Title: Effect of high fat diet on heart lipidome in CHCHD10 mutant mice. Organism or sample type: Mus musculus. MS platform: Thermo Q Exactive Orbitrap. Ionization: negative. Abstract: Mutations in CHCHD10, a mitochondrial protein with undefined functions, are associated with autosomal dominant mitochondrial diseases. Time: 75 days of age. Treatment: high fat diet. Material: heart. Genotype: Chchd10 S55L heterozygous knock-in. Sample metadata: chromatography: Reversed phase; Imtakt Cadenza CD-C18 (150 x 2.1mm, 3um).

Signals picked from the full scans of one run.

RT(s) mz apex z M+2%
1365 1523.993 1.4e6 1 63
1367 1397.948 9.1e5 1 -
1370 1449.979 1.2e8 1 40
1370 1423.965 3.4e6 1 -
1370 724.486 1.2e6 2 -
1371 691.002 6.5e5 - -
1372 1475.992 2.8e7 1 -
1375 1502.004 2.6e6 1 -
1375 692.001 6.8e5 - -
1378 1463.995 8.5e5 1 -
1378 693.998 7.1e5 - -
1382 1452.998 3.3e7 1 -
1382 1478.007 1.7e7 1 39
1382 1425.981 4.5e6 1 -
1382 1399.964 7.6e5 1 -
1386 1504.022 1.8e6 1 38
1393 1427.997 4.5e6 1 -
1393 1401.981 1.5e6 1 -
1394 1455.009 5.7e6 1 -
1395 1481.024 2.6e6 1 -
1403 1403.996 2.2e6 1 41
1404 1430.008 2.1e6 1 37
1407 1457.031 1.8e6 1 -
1419 325.185 8.4e5 - -
1419 311.169 8.4e5 1 5
1646 588.899 1.2e6 1 4
1646 520.911 1.2e6 1 4
1646 452.924 9.6e5 1 4
1646 316.948 9.5e5 1 -
1646 656.886 7.8e5 1 4
1646 384.936 6.8e5 1 3
1647 248.961 6.8e5 1 -
